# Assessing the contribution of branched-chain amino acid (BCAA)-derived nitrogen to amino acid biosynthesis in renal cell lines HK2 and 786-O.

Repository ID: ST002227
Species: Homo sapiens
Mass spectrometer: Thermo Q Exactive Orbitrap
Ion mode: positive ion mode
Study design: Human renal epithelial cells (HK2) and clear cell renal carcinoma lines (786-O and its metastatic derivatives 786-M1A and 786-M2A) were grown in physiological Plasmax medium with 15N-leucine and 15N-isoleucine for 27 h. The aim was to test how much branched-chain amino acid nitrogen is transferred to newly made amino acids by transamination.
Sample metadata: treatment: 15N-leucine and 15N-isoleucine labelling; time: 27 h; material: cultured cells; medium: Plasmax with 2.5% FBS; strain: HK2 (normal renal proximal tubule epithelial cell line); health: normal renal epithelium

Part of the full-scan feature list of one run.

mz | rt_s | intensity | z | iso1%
313.175 | 154 | 3.9e5 | - | -
354.284 | 154 | 3.6e5 | - | -
151.032 | 154 | 3.0e5 | - | -
405.198 | 154 | 2.6e5 | - | -
198.185 | 154 | 2.4e5 | - | -
289.255 | 154 | 1.8e5 | - | -
388.226 | 154 | 1.7e5 | - | -
260.221 | 154 | 1.6e5 | - | -
496.419 | 154 | 1.5e5 | 1 | 37
614.481 | 154 | 1.2e5 | - | -
439.380 | 154 | 1.1e5 | - | -
215.124 | 154 | 1.1e5 | - | -
151.096 | 155 | 6.3e5 | - | -
98.984 | 155 | 4.4e5 | - | -
302.304 | 155 | 4.1e5 | - | -
262.143 | 155 | 3.6e5 | - | -
166.097 | 155 | 3.6e5 | - | -
335.156 | 155 | 2.7e5 | - | -
240.170 | 155 | 2.4e5 | - | -
371.325 | 155 | 1.5e5 | - | -
556.439 | 155 | 1.5e5 | - | -
242.283 | 155 | 1.4e5 | - | -
336.309 | 155 | 1.4e5 | - | -
338.265 | 155 | 1.2e5 | - | -
306.180 | 156 | 9.4e5 | - | -
343.294 | 156 | 7.1e5 | 1 | 19
496.338 | 156 | 6.6e5 | 1 | 31
156.138 | 156 | 5.9e5 | - | -
225.133 | 156 | 5.5e5 | - | -
282.278 | 156 | 5.0e5 | - | -
402.232 | 156 | 5.0e5 | - | -
267.144 | 156 | 4.6e5 | - | -
316.283 | 156 | 4.3e5 | - | -
318.299 | 156 | 4.1e5 | - | -
256.164 | 156 | 4.0e5 | - | -
522.353 | 156 | 3.6e5 | - | -
134.081 | 156 | 3.5e5 | - | -
214.252 | 156 | 3.0e5 | - | -
252.158 | 156 | 2.9e5 | - | -
260.127 | 156 | 2.8e5 | - | -
198.148 | 156 | 2.6e5 | - | -
193.133 | 156 | 2.5e5 | - | -
235.117 | 156 | 2.2e5 | - | -
399.211 | 156 | 2.1e5 | - | -
155.117 | 156 | 1.5e5 | - | -
446.258 | 156 | 1.5e5 | - | -
231.123 | 156 | 1.4e5 | - | -
453.342 | 156 | 1.4e5 | - | -
227.174 | 156 | 1.3e5 | - | -
283.164 | 156 | 1.3e5 | - | -
143.081 | 156 | 1.2e5 | - | -
212.164 | 156 | 1.2e5 | - | -
383.216 | 156 | 1.1e5 | - | -
111.055 | 156 | 9.0e4 | - | -
172.169 | 156 | 8.9e4 | - | -
260.185 | 157 | 1.1e6 | - | -
354.143 | 157 | 1.1e6 | 1 | 20
145.031 | 157 | 1.1e6 | - | -
358.206 | 157 | 1.0e6 | - | -
435.131 | 157 | 8.3e5 | - | -
203.048 | 157 | 8.1e5 | - | -
215.138 | 157 | 7.6e5 | - | -
247.166 | 157 | 7.3e5 | - | -
299.092 | 157 | 6.9e5 | - | -
176.037 | 157 | 6.5e5 | - | -
144.065 | 157 | 6.5e5 | - | -
302.146 | 157 | 6.4e5 | - | -
242.117 | 157 | 6.2e5 | - | -
228.122 | 157 | 6.1e5 | - | -
297.079 | 157 | 6.1e5 | - | -
244.262 | 157 | 5.8e5 | - | -
170.117 | 157 | 5.7e5 | - | -
275.109 | 157 | 5.2e5 | - | -
202.179 | 157 | 5.0e5 | - | -
280.164 | 157 | 4.9e5 | - | -
122.090 | 157 | 4.8e5 | - | -
284.133 | 157 | 4.7e5 | - | -
116.052 | 157 | 4.5e5 | - | -
328.159 | 157 | 4.4e5 | - | -
140.070 | 157 | 4.4e5 | - | -
181.107 | 157 | 4.3e5 | - | -
198.112 | 157 | 4.1e5 | - | -
297.153 | 157 | 4.0e5 | - | -
96.044 | 157 | 3.6e5 | - | -
259.103 | 157 | 3.6e5 | - | -
191.091 | 157 | 3.4e5 | - | -
277.094 | 157 | 3.3e5 | - | -
127.086 | 157 | 3.2e5 | - | -
334.293 | 157 | 3.2e5 | - | -
237.123 | 157 | 2.9e5 | - | -
248.104 | 157 | 2.9e5 | - | -
342.201 | 157 | 2.8e5 | - | -
270.086 | 157 | 2.7e5 | - | -
372.185 | 157 | 2.7e5 | - | -
189.123 | 157 | 2.6e5 | - | -
226.122 | 157 | 2.6e5 | 1 | 19
131.016 | 157 | 2.6e5 | - | -
180.101 | 157 | 2.4e5 | - | -
188.127 | 157 | 2.3e5 | - | -
186.094 | 157 | 2.3e5 | - | -
